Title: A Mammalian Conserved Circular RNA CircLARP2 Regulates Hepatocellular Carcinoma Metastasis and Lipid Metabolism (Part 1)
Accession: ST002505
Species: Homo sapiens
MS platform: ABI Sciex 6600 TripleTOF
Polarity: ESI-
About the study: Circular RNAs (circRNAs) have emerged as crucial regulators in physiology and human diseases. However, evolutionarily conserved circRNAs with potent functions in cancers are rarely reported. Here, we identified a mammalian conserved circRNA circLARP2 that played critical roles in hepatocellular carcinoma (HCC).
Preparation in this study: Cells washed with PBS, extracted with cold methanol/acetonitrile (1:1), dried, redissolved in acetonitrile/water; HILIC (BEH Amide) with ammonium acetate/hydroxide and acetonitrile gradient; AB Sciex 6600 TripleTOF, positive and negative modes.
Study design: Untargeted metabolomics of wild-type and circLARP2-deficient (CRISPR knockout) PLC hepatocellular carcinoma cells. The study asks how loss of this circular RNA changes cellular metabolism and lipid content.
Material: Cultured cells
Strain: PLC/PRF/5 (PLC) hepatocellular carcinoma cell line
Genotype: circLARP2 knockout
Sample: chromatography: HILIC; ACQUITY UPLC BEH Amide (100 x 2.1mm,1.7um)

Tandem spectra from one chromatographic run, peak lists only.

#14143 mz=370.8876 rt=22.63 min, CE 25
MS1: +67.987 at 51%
# Mass, Relative intensity
164.965, 12
166.924, 100
174.956, 57
234.913, 27
302.843, 25
327.913, 13

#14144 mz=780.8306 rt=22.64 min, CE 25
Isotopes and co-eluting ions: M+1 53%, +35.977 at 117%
# Mass, Relative intensity
112.985, 41
174.956, 17
214.089, 37
301.904, 18
304.915, 100
440.824, 25
440.890, 19
508.823, 31
694.075, 15

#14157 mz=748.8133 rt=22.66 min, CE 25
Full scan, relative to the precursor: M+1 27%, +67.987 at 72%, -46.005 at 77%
# Mass, Relative intensity
95.911, 17
112.985, 38
174.956, 18
275.144, 18
278.917, 23
309.907, 16
353.832, 17
408.873, 100
476.862, 64

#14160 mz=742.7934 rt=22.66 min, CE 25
# Mass, Relative intensity
112.985, 100
127.110, 27
174.956, 31
216.015, 54
216.036, 37
278.915, 43
392.895, 38
408.877, 52
538.833, 90
699.484, 34

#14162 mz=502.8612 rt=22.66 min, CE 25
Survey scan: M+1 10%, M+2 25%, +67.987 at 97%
# Mass, Relative intensity
145.993, 3
146.027, 3
150.147, 3
174.956, 52
229.880, 3
304.915, 100
434.872, 11
443.101, 3
471.842, 3
480.539, 3

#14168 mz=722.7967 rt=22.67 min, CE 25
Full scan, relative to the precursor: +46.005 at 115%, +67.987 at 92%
# Mass, Relative intensity
102.956, 26
112.985, 48
135.900, 19
158.099, 19
174.955, 47
304.915, 100
382.876, 35
450.864, 45
518.842, 25

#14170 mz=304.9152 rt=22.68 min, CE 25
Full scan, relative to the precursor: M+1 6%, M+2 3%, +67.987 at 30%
# Mass, Relative intensity
146.961, 18
174.956, 100
248.925, 1
276.921, 1
304.915, 4

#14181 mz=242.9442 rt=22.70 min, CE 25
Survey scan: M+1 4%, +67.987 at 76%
# Mass, Relative intensity
146.961, 27
148.956, 1
174.956, 100

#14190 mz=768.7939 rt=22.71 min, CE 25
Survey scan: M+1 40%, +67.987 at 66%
# Mass, Relative intensity
112.985, 42
117.048, 17
174.957, 34
192.992, 17
217.942, 27
304.916, 100
304.951, 19
321.280, 17
434.874, 47
564.836, 39

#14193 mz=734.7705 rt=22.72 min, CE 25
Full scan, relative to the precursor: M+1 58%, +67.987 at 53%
# Mass, Relative intensity
112.985, 76
174.955, 75
214.206, 100
301.944, 46
320.300, 33
462.827, 45

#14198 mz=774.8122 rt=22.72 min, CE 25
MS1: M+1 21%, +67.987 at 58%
# Mass, Relative intensity
112.985, 25
206.028, 14
304.914, 100
434.871, 87
502.868, 27
570.798, 16

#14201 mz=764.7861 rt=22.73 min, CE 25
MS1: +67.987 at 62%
# Mass, Relative intensity
82.912, 26
91.965, 26
112.985, 100
174.955, 35
217.940, 42
304.916, 31
338.229, 31
357.757, 37
424.844, 58
433.218, 31
552.652, 30

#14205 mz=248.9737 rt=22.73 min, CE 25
# Mass, Relative intensity
112.985, 75
136.909, 1
136.932, 1
152.917, 2
180.910, 60
180.972, 2
198.150, 1
198.922, 5
214.897, 1
220.909, 2
248.974, 100

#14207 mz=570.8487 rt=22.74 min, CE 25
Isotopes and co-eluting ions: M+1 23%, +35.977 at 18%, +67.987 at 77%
# Mass, Relative intensity
98.092, 3
136.177, 3
174.956, 40
215.089, 8
278.916, 4
304.915, 100
304.954, 6
354.769, 3
434.873, 36

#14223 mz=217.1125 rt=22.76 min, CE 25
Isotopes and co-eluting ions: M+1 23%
# Mass, Relative intensity
87.008, 8
96.959, 31
108.141, 4
120.963, 5
127.870, 17
133.018, 13
146.961, 31
148.948, 12
148.958, 16
154.898, 6
159.860, 27
170.882, 21
175.065, 100
217.113, 15

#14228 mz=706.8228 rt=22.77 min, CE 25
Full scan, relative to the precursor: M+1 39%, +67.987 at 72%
# Mass, Relative intensity
112.985, 16
145.947, 8
174.956, 21
209.060, 7
215.964, 8
304.915, 100
366.894, 9
434.874, 68
497.905, 7
692.253, 7

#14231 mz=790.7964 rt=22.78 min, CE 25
# Mass, Relative intensity
92.064, 41
112.985, 92
174.955, 85
245.307, 51
260.769, 52
299.158, 48
301.906, 82
304.915, 100
307.153, 44
333.375, 45
376.043, 43
402.453, 41
434.872, 46

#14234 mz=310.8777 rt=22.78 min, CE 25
# Mass, Relative intensity
146.961, 3
174.956, 100
242.944, 15
267.031, 2
282.878, 8

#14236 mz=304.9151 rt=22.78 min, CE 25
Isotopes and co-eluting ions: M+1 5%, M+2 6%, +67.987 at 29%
# Mass, Relative intensity
146.961, 16
174.956, 100
248.925, 1
276.920, 1
304.915, 4

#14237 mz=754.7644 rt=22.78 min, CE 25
# Mass, Relative intensity
79.045, 26
112.985, 71
174.955, 39
214.242, 70
224.171, 30
278.916, 100
304.917, 31
346.901, 43
386.168, 29
414.893, 65

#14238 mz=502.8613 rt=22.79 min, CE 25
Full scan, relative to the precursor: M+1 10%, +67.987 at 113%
# Mass, Relative intensity
139.116, 3
174.956, 47
214.015, 10
278.146, 3
304.915, 100
434.875, 9

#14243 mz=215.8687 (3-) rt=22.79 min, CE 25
# Mass, Relative intensity
125.873, 96
157.863, 100
217.659, 5
248.437, 5
280.480, 6

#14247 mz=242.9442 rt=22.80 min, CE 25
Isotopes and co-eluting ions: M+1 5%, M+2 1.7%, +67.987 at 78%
# Mass, Relative intensity
146.961, 25
148.956, 1
174.956, 100

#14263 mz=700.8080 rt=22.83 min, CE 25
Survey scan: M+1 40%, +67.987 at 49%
# Mass, Relative intensity
83.990, 11
84.891, 10
102.956, 16
112.985, 39
132.150, 11
174.957, 33
242.206, 11
278.913, 13
304.915, 100
309.376, 11
314.734, 13
434.874, 30
496.852, 19
564.833, 22

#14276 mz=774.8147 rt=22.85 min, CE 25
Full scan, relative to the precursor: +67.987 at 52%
# Mass, Relative intensity
109.000, 16
109.074, 16
112.985, 38
164.047, 16
174.956, 30
304.916, 92
352.682, 17
434.875, 100
518.620, 23
623.967, 19
624.078, 22
658.481, 19
746.092, 21

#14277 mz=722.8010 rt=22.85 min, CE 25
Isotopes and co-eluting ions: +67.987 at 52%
# Mass, Relative intensity
112.985, 39
140.103, 14
174.957, 34
213.782, 34
301.906, 30
304.916, 100
382.875, 27
434.881, 23
450.864, 39

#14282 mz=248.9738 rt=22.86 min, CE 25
# Mass, Relative intensity
112.985, 81
136.909, 1
136.932, 2
152.917, 2
180.910, 57
180.973, 3
198.921, 4
214.886, 2
214.907, 1
220.908, 1
248.974, 100

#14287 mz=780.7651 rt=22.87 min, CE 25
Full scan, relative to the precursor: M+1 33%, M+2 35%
# Mass, Relative intensity
83.989, 16
112.985, 39
174.956, 42
304.915, 100
372.904, 32
508.820, 25
524.041, 15

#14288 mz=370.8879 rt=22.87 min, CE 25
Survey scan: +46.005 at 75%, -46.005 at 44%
# Mass, Relative intensity
166.924, 100
174.956, 58
234.913, 17
302.843, 18
355.862, 15

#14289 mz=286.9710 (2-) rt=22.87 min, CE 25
# Mass, Relative intensity
87.678, 5
130.773, 6
150.947, 10
156.896, 11
156.999, 11
174.957, 8
218.983, 100
232.944, 6
277.001, 7
541.678, 6

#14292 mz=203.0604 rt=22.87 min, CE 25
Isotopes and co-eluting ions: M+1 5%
# Mass, Relative intensity
114.938, 5
115.920, 2
118.965, 8
146.960, 2
156.999, 3
158.997, 5
161.013, 100
175.065, 2
184.950, 1
201.044, 3
203.060, 23

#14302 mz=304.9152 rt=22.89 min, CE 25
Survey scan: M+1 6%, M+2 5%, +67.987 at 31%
# Mass, Relative intensity
146.961, 18
174.956, 100
248.924, 1
276.920, 1
304.915, 4

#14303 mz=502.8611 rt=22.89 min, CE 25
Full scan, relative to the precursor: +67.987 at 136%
# Mass, Relative intensity
143.037, 3
174.956, 45
215.078, 5
215.098, 4
237.824, 3
304.915, 100
304.954, 5
366.900, 4
434.875, 14

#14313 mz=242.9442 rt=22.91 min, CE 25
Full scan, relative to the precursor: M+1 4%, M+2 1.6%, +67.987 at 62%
# Mass, Relative intensity
146.961, 25
148.956, 1
174.956, 100

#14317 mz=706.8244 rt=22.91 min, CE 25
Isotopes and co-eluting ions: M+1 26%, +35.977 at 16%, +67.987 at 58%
# Mass, Relative intensity
100.935, 7
102.956, 11
112.985, 26
174.956, 31
193.162, 9
214.005, 16
214.025, 15
304.915, 100
341.965, 8
434.874, 99
440.832, 8

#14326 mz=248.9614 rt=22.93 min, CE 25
# Mass, Relative intensity
112.985, 100
136.910, 1
136.932, 2
152.917, 3
180.910, 63
180.973, 3
198.922, 7
220.908, 3
242.087, 1

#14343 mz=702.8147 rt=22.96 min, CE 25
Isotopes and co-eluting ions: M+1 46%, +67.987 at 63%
# Mass, Relative intensity
112.985, 73
174.955, 48
278.916, 45
294.887, 74
304.914, 100
314.089, 32
448.847, 35

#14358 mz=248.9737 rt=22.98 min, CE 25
# Mass, Relative intensity
112.985, 72
133.072, 1
136.909, 1
136.931, 2
152.917, 1
180.863, 1
180.910, 47
180.973, 2
198.921, 4
215.183, 2
215.204, 1
220.909, 2
248.974, 100

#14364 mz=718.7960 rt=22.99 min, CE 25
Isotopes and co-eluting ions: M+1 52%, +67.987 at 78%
# Mass, Relative intensity
112.985, 86
167.955, 33
174.957, 100
242.945, 79
304.917, 55
310.932, 44
339.017, 36
378.865, 79
378.919, 51
446.849, 71
462.937, 34
514.838, 41
519.841, 37
627.238, 36

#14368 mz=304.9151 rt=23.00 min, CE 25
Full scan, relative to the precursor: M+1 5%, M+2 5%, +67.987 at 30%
# Mass, Relative intensity
146.961, 17
174.956, 100
248.924, 1
276.920, 1
304.915, 4

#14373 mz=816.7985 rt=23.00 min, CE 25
# Mass, Relative intensity
112.985, 76
304.915, 36
408.874, 100
471.044, 38
476.862, 70

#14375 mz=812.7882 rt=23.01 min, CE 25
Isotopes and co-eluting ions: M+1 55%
# Mass, Relative intensity
112.985, 56
144.929, 37
214.128, 39
214.148, 100
309.119, 38
372.352, 38
472.115, 47
472.849, 65
520.324, 44
607.491, 42

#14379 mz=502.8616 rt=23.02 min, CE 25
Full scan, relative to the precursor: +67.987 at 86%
# Mass, Relative intensity
83.997, 2
143.166, 3
174.956, 48
215.077, 3
215.097, 5
304.915, 100
366.900, 3
434.873, 15
441.865, 4

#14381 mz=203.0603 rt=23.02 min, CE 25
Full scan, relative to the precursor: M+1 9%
# Mass, Relative intensity
114.938, 5
118.966, 9
146.961, 2
156.999, 3
158.997, 4
160.894, 1
161.013, 100
175.065, 2
184.877, 2
201.044, 3
203.060, 21

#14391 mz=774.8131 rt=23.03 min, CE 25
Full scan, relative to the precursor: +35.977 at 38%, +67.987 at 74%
# Mass, Relative intensity
112.985, 41
174.955, 21
237.761, 18
304.914, 93
434.874, 100

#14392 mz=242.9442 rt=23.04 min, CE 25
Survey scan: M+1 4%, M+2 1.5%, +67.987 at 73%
# Mass, Relative intensity
146.961, 27
148.956, 2
174.956, 100

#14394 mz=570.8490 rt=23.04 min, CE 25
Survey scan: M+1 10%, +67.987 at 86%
# Mass, Relative intensity
84.939, 3
84.945, 3
112.985, 4
174.956, 31
180.906, 3
215.974, 6
288.939, 5
304.915, 100
304.954, 5
366.896, 4
434.875, 35

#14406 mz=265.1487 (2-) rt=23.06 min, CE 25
# Mass, Relative intensity
96.959, 5
112.985, 32
126.904, 14
134.976, 7
152.894, 6
180.913, 7
196.886, 11
213.911, 13
219.846, 10
236.941, 5
265.149, 100
301.910, 6
379.375, 5
504.567, 4

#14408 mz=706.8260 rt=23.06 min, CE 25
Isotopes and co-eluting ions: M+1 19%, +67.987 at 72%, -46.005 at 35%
# Mass, Relative intensity
112.985, 22
174.956, 21
192.806, 7
214.067, 7
214.089, 25
304.915, 100
434.873, 79

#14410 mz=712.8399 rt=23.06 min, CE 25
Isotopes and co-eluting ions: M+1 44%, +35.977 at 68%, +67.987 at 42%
# Mass, Relative intensity
112.985, 19
140.928, 6
154.014, 7
174.955, 17
217.956, 11
242.944, 9
304.915, 100
372.906, 18
440.833, 18
440.898, 8
508.821, 16

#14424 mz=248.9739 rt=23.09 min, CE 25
# Mass, Relative intensity
112.985, 93
115.920, 1
136.909, 2
136.932, 2
152.917, 2
180.910, 55
180.973, 2
198.924, 3
214.201, 2
220.908, 2
248.974, 100

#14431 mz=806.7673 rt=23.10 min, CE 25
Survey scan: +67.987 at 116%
# Mass, Relative intensity
77.920, 50
89.051, 48
93.041, 49
112.985, 95
192.060, 53
215.148, 100
226.111, 54
239.116, 54
425.730, 53

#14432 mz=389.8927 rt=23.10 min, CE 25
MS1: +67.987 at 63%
# Mass, Relative intensity
129.848, 24
174.955, 35
191.946, 100
217.950, 28
254.172, 22
321.903, 50

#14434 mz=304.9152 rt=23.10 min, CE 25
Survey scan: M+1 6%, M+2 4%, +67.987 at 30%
# Mass, Relative intensity
146.961, 16
174.956, 100
248.925, 1
276.920, 1
304.915, 4

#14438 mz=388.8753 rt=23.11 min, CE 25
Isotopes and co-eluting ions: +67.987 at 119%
# Mass, Relative intensity
94.885, 6
173.898, 7
174.956, 100
252.911, 13
276.898, 18
344.812, 7

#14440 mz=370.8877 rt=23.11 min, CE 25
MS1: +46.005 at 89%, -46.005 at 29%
# Mass, Relative intensity
122.006, 14
162.888, 11
166.924, 100
174.956, 52
214.852, 12
234.913, 28

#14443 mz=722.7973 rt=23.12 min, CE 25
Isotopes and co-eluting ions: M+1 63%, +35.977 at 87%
# Mass, Relative intensity
102.956, 19
112.985, 62
174.956, 38
304.916, 100
311.099, 19
434.874, 32
450.862, 42
461.734, 17
496.569, 17

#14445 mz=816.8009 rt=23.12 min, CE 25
# Mass, Relative intensity
112.985, 100
301.943, 91
408.876, 99
476.863, 54
510.737, 46

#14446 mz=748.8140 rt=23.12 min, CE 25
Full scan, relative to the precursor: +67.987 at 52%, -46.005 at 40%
# Mass, Relative intensity
100.104, 19
112.985, 69
129.975, 24
174.956, 45
278.915, 43
283.884, 22
360.068, 22
408.872, 100
476.865, 45
544.779, 32

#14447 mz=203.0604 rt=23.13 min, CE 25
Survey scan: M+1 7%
# Mass, Relative intensity
114.938, 6
115.920, 1
116.929, 1
118.966, 10
146.961, 2
156.999, 3
158.997, 6
161.013, 100
175.065, 2
184.950, 1
201.044, 2
203.060, 24
